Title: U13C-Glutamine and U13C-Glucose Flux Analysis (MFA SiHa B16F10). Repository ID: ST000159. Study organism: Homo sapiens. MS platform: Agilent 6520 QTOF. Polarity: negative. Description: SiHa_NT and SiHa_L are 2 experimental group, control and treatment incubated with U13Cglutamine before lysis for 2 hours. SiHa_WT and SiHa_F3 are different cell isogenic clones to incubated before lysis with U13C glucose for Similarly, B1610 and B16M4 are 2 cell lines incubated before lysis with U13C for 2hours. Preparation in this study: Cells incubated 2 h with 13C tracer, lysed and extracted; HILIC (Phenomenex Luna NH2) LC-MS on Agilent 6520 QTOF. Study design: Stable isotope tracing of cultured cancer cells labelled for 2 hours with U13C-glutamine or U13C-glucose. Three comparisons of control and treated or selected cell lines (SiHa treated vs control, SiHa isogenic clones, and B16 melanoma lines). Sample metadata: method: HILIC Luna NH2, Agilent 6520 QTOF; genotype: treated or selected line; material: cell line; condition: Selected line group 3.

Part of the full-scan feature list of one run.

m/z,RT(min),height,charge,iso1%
862.553,29.32,2.1e3,-,-
306.076,29.34,3.2e3,-,-
291.099,29.34,1.2e3,-,-
272.879,29.34,1.1e3,-,-
695.465,29.34,1.1e3,-,-
517.851,29.35,2.0e3,-,-
196.905,29.37,1.4e3,-,-
888.548,29.37,1.2e3,-,-
885.550,29.39,3.6e3,1,57
444.967,29.39,1.1e3,-,-
259.920,29.39,1.1e3,-,-
820.579,29.40,1.4e3,-,-
671.464,29.42,2.0e3,-,-
674.475,29.44,2.1e3,-,-
194.936,29.45,2.3e3,-,-
830.429,29.45,1.4e3,-,-
827.422,29.47,1.4e3,1,61
339.897,29.47,1.4e3,-,-
254.906,29.47,1.1e3,-,-
774.536,29.49,2.2e3,1,54
439.114,29.49,1.3e3,-,-
168.964,29.49,1.1e3,-,-
285.047,29.50,2.9e3,-,-
265.002,29.50,1.3e3,-,-
832.607,29.52,1.4e3,-,-
773.532,29.54,3.5e3,-,-
747.522,29.54,2.3e3,-,-
465.151,29.54,1.5e3,-,-
645.447,29.55,1.3e3,-,-
794.569,29.57,1.4e3,-,-
753.561,29.59,2.7e3,-,-
194.905,29.59,1.9e3,-,-
830.601,29.59,1.4e3,-,-
747.532,29.60,2.2e3,-,-
748.526,29.60,1.3e3,-,-
234.924,29.62,2.2e3,-,-
577.820,29.62,1.3e3,-,-
249.024,29.65,1.8e3,-,-
233.045,29.65,1.5e3,-,-
210.924,29.67,3.9e3,-,-
325.029,29.67,1.3e3,-,-
257.925,29.69,1.7e3,-,-
311.906,29.69,1.3e3,-,-
715.544,29.70,1.8e3,-,-
756.555,29.70,1.2e3,-,-
270.881,29.75,2.3e3,-,-
434.972,29.77,2.0e3,-,-
465.149,29.79,1.4e3,-,-
330.990,29.79,1.3e3,-,-
996.499,29.80,1.5e3,-,-
265.005,29.80,1.4e3,-,-
942.519,29.80,1.2e3,-,-
214.914,29.82,1.3e3,-,-
714.541,29.85,3.4e3,-,-
820.586,29.85,1.8e3,-,-
354.857,29.85,1.1e3,-,-
721.482,29.89,1.2e3,-,-
494.950,29.94,1.1e3,-,-
209.068,29.97,1.2e3,-,-
214.912,29.99,1.2e3,-,-
863.565,30.00,1.4e3,-,-
93.035,30.00,1.2e3,-,-
517.853,30.02,1.2e3,-,-
794.310,30.10,2.2e3,-,-
674.479,30.12,1.2e3,-,-
194.904,30.14,1.6e3,-,-
259.920,30.14,1.4e3,-,-
194.937,30.15,2.4e3,-,-
249.031,30.17,1.7e3,-,-
214.914,30.17,1.2e3,-,-
829.285,30.19,1.9e3,1,61
177.041,30.20,2.1e3,-,-
441.873,30.20,1.1e3,-,-
831.286,30.24,1.3e3,-,-
793.309,30.25,3.0e3,-,-
409.239,30.25,1.5e3,-,-
458.827,30.25,1.2e3,-,-
795.312,30.27,1.3e3,-,-
234.923,30.29,2.4e3,-,-
211.078,30.29,2.1e3,-,-
247.044,30.34,2.7e3,-,-
455.833,30.34,1.1e3,-,-
325.029,30.35,1.7e3,-,-
249.023,30.37,2.0e3,-,-
168.962,30.37,1.1e3,-,-
997.014,30.39,1.4e3,-,-
312.986,30.42,1.3e3,-,-
748.557,30.42,1.1e3,1,53
334.144,30.44,1.2e3,-,-
265.005,30.47,1.2e3,-,-
494.945,30.47,1.2e3,-,-
254.906,30.47,1.1e3,-,-
211.075,30.49,1.9e3,-,-
325.027,30.52,1.7e3,-,-
775.544,30.54,1.2e3,-,-
1041.041,30.57,1.3e3,-,-
465.146,30.59,1.2e3,-,-
195.033,30.60,1.1e3,-,-
996.497,30.62,3.2e3,1,62
194.933,30.64,2.0e3,-,-
871.635,30.64,1.5e3,-,-
818.589,30.64,1.3e3,-,-
870.622,30.70,2.6e3,-,-
998.500,30.70,1.1e3,-,-
255.233,30.72,2.3e3,-,-
211.077,30.77,2.2e3,-,-
312.906,30.77,1.3e3,-,-
195.036,30.77,1.2e3,-,-
120.038,30.77,1.2e3,-,-
192.903,30.79,1.9e3,-,-
275.107,30.80,2.2e3,-,-
599.233,30.80,1.4e3,-,-
997.007,30.84,1.1e3,-,-
747.562,30.85,2.4e3,-,-
844.606,30.87,4.5e3,-,-
818.594,30.89,1.2e3,-,-
194.905,30.90,1.7e3,-,-
845.611,30.92,2.3e3,-,-
194.938,30.92,2.2e3,-,-
440.872,30.92,1.8e3,-,-
194.932,30.94,2.4e3,-,-
192.070,30.94,1.2e3,-,-
442.135,31.00,1.3e3,-,-
519.109,31.00,1.1e3,-,-
173.076,31.02,1.3e3,-,-
465.154,31.02,1.3e3,-,-
291.096,31.02,1.1e3,-,-
306.074,31.05,1.7e3,-,-
249.028,31.10,2.1e3,-,-
956.974,31.10,1.7e3,-,-
983.008,31.12,1.2e3,-,-
463.324,31.14,1.1e3,-,-
327.026,31.15,1.3e3,-,-
194.904,31.19,1.7e3,-,-
434.971,31.24,1.6e3,-,-
285.046,31.29,2.5e3,-,-
214.913,31.30,1.2e3,-,-
249.030,31.32,2.3e3,-,-
318.148,31.34,1.1e3,-,-
822.585,31.37,1.8e3,-,-
312.905,31.39,1.3e3,-,-
234.922,31.45,1.7e3,-,-
772.579,31.45,1.6e3,1,37
291.098,31.45,1.2e3,-,-
192.069,31.49,1.4e3,-,-
306.076,31.50,1.6e3,-,-
389.307,31.50,1.2e3,-,-
261.056,31.50,1.1e3,-,-
257.924,31.52,1.7e3,-,-
285.049,31.55,2.1e3,-,-
874.639,31.57,1.1e3,-,-
352.857,31.59,1.7e3,-,-
177.040,31.62,2.1e3,-,-
702.526,31.62,1.4e3,-,-
465.151,31.62,1.3e3,-,-
208.071,31.64,2.9e3,-,-
312.901,31.67,1.2e3,-,-
442.133,31.69,1.6e3,-,-
210.924,31.70,3.2e3,-,-
249.029,31.72,2.3e3,-,-
253.021,31.72,2.1e3,-,-
312.988,31.74,1.1e3,-,-
210.925,31.77,2.9e3,-,-
195.035,31.79,1.1e3,-,-
255.234,31.80,1.8e3,-,-
465.159,31.80,1.3e3,-,-
93.035,31.85,1.2e3,-,-
325.030,31.87,2.3e3,-,-
443.130,31.89,2.3e3,-,-
194.930,31.90,2.2e3,-,-
288.909,31.90,1.3e3,-,-
727.530,31.94,1.8e3,-,-
702.531,31.95,1.4e3,1,49
318.886,31.97,1.2e3,1,34
519.110,31.99,1.4e3,-,-
327.024,31.99,1.3e3,-,-
264.007,31.99,1.1e3,-,-
325.030,32.00,2.4e3,-,-
257.924,32.00,1.3e3,-,-
306.075,32.02,1.5e3,-,-
195.032,32.04,1.2e3,-,-
289.057,32.05,2.6e3,-,-
882.589,32.05,1.8e3,-,-
786.599,32.07,1.1e3,-,-
440.874,32.09,1.3e3,-,-
194.904,32.10,1.4e3,-,-
138.936,32.15,1.1e3,-,-
442.135,32.17,1.9e3,-,-
209.068,32.17,1.4e3,-,-
233.046,32.20,1.6e3,-,-
195.035,32.20,1.2e3,-,-
904.527,32.22,1.1e3,-,-
249.032,32.24,2.7e3,-,-
883.590,32.24,1.1e3,-,-
272.099,32.27,1.2e3,-,-
327.028,32.27,1.1e3,-,-
253.021,32.29,2.0e3,-,-
465.162,32.29,1.7e3,-,-
635.208,32.30,1.7e3,-,-
730.565,32.32,2.4e3,-,-
